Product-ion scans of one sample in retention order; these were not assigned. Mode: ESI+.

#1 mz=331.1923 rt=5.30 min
strong (>30%): 149.130
medium (5-30%): 79.052 81.068 83.086 93.068 107.082 121.100 150.133 159.014 209.151 247.205 269.208 313.184
weak (<5%): 108.081 129.074 151.138 160.097 171.100 193.162 199.017 221.065 242.195 256.194 270.178 284.268 297.792 301.148 329.200

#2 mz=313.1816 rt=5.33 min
strong (>30%): 91.053 313.182
medium (5-30%): 105.066 138.137 160.012 171.010 173.004 199.039
weak (<5%): 85.102 107.040 125.959 129.068 141.004 145.104 151.145 153.034 159.009 172.011 173.098 175.145 176.144 185.028 209.016 211.125 255.149 295.173 295.224 299.050

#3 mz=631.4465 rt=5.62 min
strong (>30%): 199.168
medium (5-30%): 89.059 133.084 200.172 613.415 614.418 631.447
weak (<5%): 177.110

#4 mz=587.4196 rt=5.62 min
strong (>30%): 199.168
medium (5-30%): 89.059 133.085 200.172 569.389 570.393 587.419
weak (<5%): 177.110

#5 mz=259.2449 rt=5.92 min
strong (>30%): 230.246 240.232 259.244
medium (5-30%): 212.236 231.244
weak (<5%): 86.057 241.233

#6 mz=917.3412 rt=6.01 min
strong (>30%): 577.135 578.134
medium (5-30%): 149.023 193.049 385.087 579.138
weak (<5%): 363.268 533.105

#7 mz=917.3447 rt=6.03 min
strong (>30%): 577.135
medium (5-30%): 149.022 159.115 193.048 423.288 578.138 579.136 913.462
weak (<5%): 133.100 171.114 199.156 207.112 209.133 265.153 363.267 377.246 385.088 393.806 425.272 437.269 797.384 844.454 845.429 853.433 857.430 858.424 859.424

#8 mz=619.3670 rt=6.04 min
strong (>30%): 540.008 619.371
medium (5-30%): 89.057 133.085 225.930 227.927 243.941 245.938 247.931 269.936 274.933 290.926 301.213 311.949 331.951 349.960 351.957 393.969 413.971 455.988 475.990 477.989 541.299 558.019 563.279 577.136 616.367 617.378

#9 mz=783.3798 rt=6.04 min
strong (>30%): 781.398 783.383
medium (5-30%): 133.085 173.131 183.113 197.128 541.312 543.296 603.309 604.318 661.363 663.339 721.374 722.375 723.352 724.353 779.386 779.460 780.395 781.519
weak (<5%): 87.046 177.110 421.270 481.296 485.284 601.332 602.323 741.354

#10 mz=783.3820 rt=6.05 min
strong (>30%): 781.395 783.383
medium (5-30%): 89.058 133.083 171.135 175.147 183.114 421.264 481.294 483.272 541.315 542.314 601.322 661.354 663.331 721.371 722.384 723.353 724.356 779.392 779.508 780.385 780.429 781.499
weak (<5%): 423.253 602.349 603.311 662.352

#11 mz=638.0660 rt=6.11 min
strong (>30%): 89.058 133.085 177.112 636.075 636.401 638.058
medium (5-30%): 85.099 87.043 102.067 121.066 124.080 131.069 144.077 147.078 155.099 166.088 199.124 210.115 221.137 243.147 247.206 265.163 291.231 407.201 451.228 630.398 630.724 635.400

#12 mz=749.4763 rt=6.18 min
strong (>30%): 89.058 133.085 177.111 227.199 746.973 747.474 747.974
medium (5-30%): 85.100 87.043 121.064 124.080 131.070 144.076 147.078 165.091 175.096 199.124 221.139 228.202 243.154 247.204 265.164 291.231 353.216 451.230 495.257 746.430 746.523

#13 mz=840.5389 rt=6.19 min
strong (>30%): 840.539
medium (5-30%): 837.507 838.003
weak (<5%): 89.059 133.085 177.111 227.200 228.203 639.355 836.590 837.591 838.510 839.012

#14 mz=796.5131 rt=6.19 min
strong (>30%): 796.513
medium (5-30%): 793.479 793.980
weak (<5%): 89.058 133.085 177.111 227.200 228.203 595.330 792.561 793.557 794.481 794.986

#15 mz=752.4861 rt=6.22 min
strong (>30%): 752.487
weak (<5%): 89.059 133.085 177.111 227.200 228.203 551.304 749.454 749.954

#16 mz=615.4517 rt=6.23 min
strong (>30%): 227.200
medium (5-30%): 89.059 133.085 228.203 597.421 598.425 615.451
weak (<5%): 177.111

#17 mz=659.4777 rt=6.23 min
strong (>30%): 227.200
medium (5-30%): 89.059 133.085 228.203 641.447 659.477
weak (<5%): 642.451

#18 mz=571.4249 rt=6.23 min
strong (>30%): 227.200
medium (5-30%): 133.085 228.202 553.394 571.424
weak (<5%): 89.059 554.398

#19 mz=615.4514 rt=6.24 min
strong (>30%): 227.200
medium (5-30%): 89.059 133.085 228.203 597.422 598.424 615.452
weak (<5%): 177.111

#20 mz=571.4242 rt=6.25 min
strong (>30%): 227.200
medium (5-30%): 133.085 228.203 553.394 571.424
weak (<5%): 89.059 554.398

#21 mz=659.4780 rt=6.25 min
strong (>30%): 227.200
medium (5-30%): 89.059 133.085 228.203 641.448 659.478
weak (<5%): 642.451

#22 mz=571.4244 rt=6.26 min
strong (>30%): 227.200
medium (5-30%): 228.203 553.395 554.398 571.425
weak (<5%): 89.059 133.085 177.111

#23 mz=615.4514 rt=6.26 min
strong (>30%): 227.200
medium (5-30%): 228.203 597.421 615.451
weak (<5%): 89.058 133.085 598.425

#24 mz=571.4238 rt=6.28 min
strong (>30%): 227.199
medium (5-30%): 228.203 553.394 554.398 571.424
weak (<5%): 89.059 133.085

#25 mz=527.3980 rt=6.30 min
strong (>30%): 227.199
medium (5-30%): 228.203 509.369 510.372 527.397
weak (<5%): 89.059 133.085

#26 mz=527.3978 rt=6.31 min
strong (>30%): 227.200
medium (5-30%): 228.203 509.367 510.372 527.398
weak (<5%): 89.059 133.084

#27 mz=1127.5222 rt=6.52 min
strong (>30%): 1127.526
medium (5-30%): 827.428 887.447 947.448 1007.483 1067.506 1068.512 1125.541
weak (<5%): 147.115 167.081 169.100 183.114 199.146 209.129 385.292 505.332 565.370 567.368 707.397 767.399 948.461 1005.496 1065.508 1066.529 1069.553 1123.562 1124.567 1124.626

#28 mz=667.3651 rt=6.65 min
strong (>30%): 227.199 667.367
medium (5-30%): 133.087 221.139 228.206 307.265 325.273 427.281 487.302 547.321 548.327 607.348 608.343 665.386
weak (<5%): 89.058 117.069 149.130 199.170 285.262 309.265 545.344 605.367 609.361 664.390 664.421 664.457

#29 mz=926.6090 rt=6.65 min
strong (>30%): 926.611
medium (5-30%): 89.058 133.084 177.114 205.104 247.204 291.229 292.235 805.446 921.990 922.494 923.024 923.490 923.571 924.516
weak (<5%): 117.053 131.086 132.094 149.090 161.079 195.117 221.143 227.200 311.176 864.478 922.587 924.585 925.028

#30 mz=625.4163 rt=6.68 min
strong (>30%): 227.199 622.030
medium (5-30%): 228.203 540.004 623.033
weak (<5%): 89.059 246.919 477.988 558.015

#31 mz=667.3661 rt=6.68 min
strong (>30%): 227.200 667.367
medium (5-30%): 133.084 307.262 325.274 427.288 487.306 488.303 547.322 548.323 605.371 607.347 608.347 665.386
weak (<5%): 89.057 123.115 177.114 183.140 199.132 221.138 228.200 285.254 359.282 367.257 428.284 633.459 664.377 664.456

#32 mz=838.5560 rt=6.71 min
strong (>30%): 838.556
medium (5-30%): 87.043 89.058 133.084 135.114 163.106 177.110 229.195 247.205 291.230 479.313 539.333 597.375 599.347 657.398 659.378 719.408 720.402 777.429 778.443 779.419 780.418 834.530 835.449 835.484 836.562
weak (<5%): 199.143 834.473

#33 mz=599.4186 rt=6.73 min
strong (>30%): 227.200
medium (5-30%): 228.203 599.416
weak (<5%): 229.206

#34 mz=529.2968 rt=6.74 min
strong (>30%): 255.232 529.298
medium (5-30%): 133.085 256.236 457.273
weak (<5%): 89.059 121.063 131.072 166.082 177.115 227.201 235.201 257.244 287.270 289.250 303.107 383.158 458.281 509.401 519.864 522.337 522.843 526.349 526.397 526.432 527.311 527.360 527.437

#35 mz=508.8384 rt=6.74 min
strong (>30%): 227.200 255.230
medium (5-30%): 89.059 133.084 228.205 256.233 465.345 507.287
weak (<5%): 85.100 177.111 210.113 387.248

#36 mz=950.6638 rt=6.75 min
strong (>30%): 255.231 950.665
medium (5-30%): 89.059 133.084 177.110 256.234
weak (<5%): 221.135

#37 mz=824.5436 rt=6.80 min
strong (>30%): 824.545
weak (<5%): 255.230 256.234 257.238 595.331 820.595 821.594

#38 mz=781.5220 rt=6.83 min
strong (>30%): 779.514
medium (5-30%): 781.521

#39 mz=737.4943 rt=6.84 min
strong (>30%): 735.488
medium (5-30%): 737.495

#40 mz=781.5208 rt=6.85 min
strong (>30%): 779.515
medium (5-30%): 781.521

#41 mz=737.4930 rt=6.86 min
strong (>30%): 735.488
medium (5-30%): 737.494

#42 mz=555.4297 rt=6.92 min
strong (>30%): 255.231
medium (5-30%): 256.234 537.399 538.401 555.429
weak (<5%): 133.085

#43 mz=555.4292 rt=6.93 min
strong (>30%): 255.231
medium (5-30%): 256.235 537.401 538.403 555.429

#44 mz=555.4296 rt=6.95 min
strong (>30%): 255.231
medium (5-30%): 256.235 537.399 538.403 555.430

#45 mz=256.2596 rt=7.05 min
strong (>30%): 256.262
weak (<5%): 88.073 95.085 102.092 109.100 116.108 121.099 129.078 130.120 149.131 161.090 200.206 214.255 215.256 231.930 245.153

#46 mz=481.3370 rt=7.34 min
strong (>30%): 283.262
medium (5-30%): 89.059 133.085 177.110 284.265 479.332
weak (<5%): 102.067 155.099 221.135 265.162 285.270

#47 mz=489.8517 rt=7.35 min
strong (>30%): 283.262
medium (5-30%): 89.059 133.086 177.113 240.240 255.230 284.265 488.289
weak (<5%): 166.089 239.235 307.217

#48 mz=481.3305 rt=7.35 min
strong (>30%): 283.262
medium (5-30%): 89.059 133.084 177.112 239.233 284.266
weak (<5%): 87.043 124.079 131.069 134.087 155.100 188.102 479.340

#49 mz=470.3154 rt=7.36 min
strong (>30%): 283.263 284.265
medium (5-30%): 133.084 239.235 470.317
weak (<5%): 89.060 95.085 109.101 189.104 199.124 285.269 333.185

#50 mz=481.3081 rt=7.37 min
strong (>30%): 283.263 481.308
medium (5-30%): 89.059 133.085 177.111 239.234 284.267
weak (<5%): 87.042 155.097 221.137 265.164 285.265 479.330

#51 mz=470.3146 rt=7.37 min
strong (>30%): 283.261
medium (5-30%): 89.059 95.084 177.111 239.237 284.266 470.320
weak (<5%): 210.115

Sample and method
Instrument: maXis
Study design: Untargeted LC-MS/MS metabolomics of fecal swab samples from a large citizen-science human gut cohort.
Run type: blank
Project: AmericanGut3K dataset
